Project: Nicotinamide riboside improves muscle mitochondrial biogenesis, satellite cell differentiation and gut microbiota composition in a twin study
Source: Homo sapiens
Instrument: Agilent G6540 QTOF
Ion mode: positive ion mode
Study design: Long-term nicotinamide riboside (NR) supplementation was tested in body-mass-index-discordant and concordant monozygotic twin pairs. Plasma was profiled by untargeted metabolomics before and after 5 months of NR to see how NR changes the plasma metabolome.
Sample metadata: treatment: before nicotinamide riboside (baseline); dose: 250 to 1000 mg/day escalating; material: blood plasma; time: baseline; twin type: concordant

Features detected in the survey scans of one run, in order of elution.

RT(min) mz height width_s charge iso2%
2.09 301.138 1.1e3 4 - -
2.09 378.178 9.7e2 5 - -
2.09 522.257 9.5e2 9 1 -
2.09 123.054 4.0e2 6 - -
2.10 310.165 1.9e3 5 - -
2.10 147.076 8.9e2 3 - -
2.10 112.050 8.3e2 4 - -
2.10 153.138 5.8e2 5 - -
2.10 708.496 4.9e2 13 - -
2.10 251.184 4.1e2 13 - -
2.11 227.174 1.2e3 22 - -
2.11 247.107 7.4e2 4 - -
2.11 311.164 4.5e2 6 - -
2.12 541.447 5.6e2 8 - -
2.12 484.408 4.2e2 5 - -
2.12 381.344 3.9e2 5 - -
2.13 126.066 1.2e3 4 - -
2.13 381.338 6.1e2 13 - -
2.13 485.358 6.0e2 5 - -
2.13 404.146 5.3e2 2 - -
2.13 349.249 5.2e2 3 - -
2.13 148.112 4.2e2 9 - -
2.13 150.127 3.9e2 5 - -
2.14 468.308 4.6e2 7 - -
2.15 656.312 6.4e2 4 - -
2.15 312.156 5.8e2 4 - -
2.15 59.060 4.4e2 29 - -
2.15 136.049 4.3e2 8 - -
2.16 308.295 1.8e3 67 - -
2.16 955.579 1.2e3 3 1 -
2.16 454.373 5.2e2 8 - -
2.16 385.347 5.2e2 11 - -
2.16 297.154 4.6e2 4 - -
2.16 806.576 4.5e2 6 - -
2.16 234.098 4.2e2 7 - -
2.16 173.128 4.0e2 5 - -
2.17 357.687 1.4e3 4 - -
2.17 483.408 1.4e3 102 - -
2.17 356.203 1.1e3 5 - -
2.17 516.248 9.5e2 4 - -
2.17 333.145 6.9e2 6 - -
2.17 316.321 6.2e2 7 - -
2.18 697.338 2.0e3 4 - -
2.18 212.144 1.0e3 18 - -
2.18 391.284 7.2e2 27 - -
2.18 515.320 5.1e2 3 - -
2.18 144.101 4.9e2 6 - -
2.18 665.457 4.1e2 5 - -
2.18 300.199 3.9e2 4 - -
2.19 328.212 8.5e2 4 - -
2.20 245.187 1.2e3 4 - -
2.21 312.325 1.2e3 69 - -
2.21 309.298 6.4e2 26 - -
2.21 119.089 5.7e2 8 - -
2.21 142.097 5.6e2 28 - -
2.21 243.207 5.2e2 7 - -
2.21 518.326 4.6e2 6 - -
2.22 318.179 5.5e2 4 - -
2.22 492.247 4.5e2 3 - -
2.23 498.258 7.6e2 7 - -
2.23 237.233 5.8e2 5 - -
2.23 312.158 5.4e2 13 - -
2.24 230.139 8.2e2 6 - -
2.25 85.027 7.1e2 2 - -
2.25 658.515 6.9e2 4 - -
2.26 271.093 2.2e3 4 - -
2.26 159.066 6.9e2 4 - -
2.26 243.137 5.5e2 5 - -
2.27 139.050 5.9e2 9 - -
2.27 170.127 4.5e2 4 - -
2.28 174.126 5.4e2 7 - -
2.28 300.200 3.9e2 5 - -
2.29 199.127 7.1e2 10 - -
2.29 365.344 4.9e2 36 - -
2.30 299.139 2.2e3 5 1 -
2.30 212.141 6.4e2 4 - -
2.30 385.352 5.8e2 15 - -
2.30 381.342 5.6e2 5 - -
2.30 237.230 5.2e2 7 - -
2.30 301.119 5.0e2 9 - -
2.30 158.066 4.3e2 3 - -
2.30 344.225 3.8e2 7 - -
2.31 199.130 8.0e2 5 - -
2.31 302.197 5.5e2 6 - -
2.31 280.237 4.3e2 4 - -
2.32 466.299 8.5e2 3 - -
2.32 158.963 5.9e2 20 - -
2.32 227.211 4.7e2 6 - -
2.32 176.143 4.6e2 8 - -
2.33 524.374 6.5e2 6 - -
2.33 488.275 4.4e2 2 - -
2.34 224.130 4.9e2 7 - -
2.34 157.170 4.9e2 15 - -
2.34 282.132 4.7e2 5 - -
2.34 454.371 4.4e2 11 - -
2.34 155.117 4.0e2 8 - -
2.34 407.336 3.8e2 2 - -
2.35 319.283 4.5e2 11 - -
2.36 484.304 7.1e2 4 - -
2.36 127.086 4.0e2 4 - -
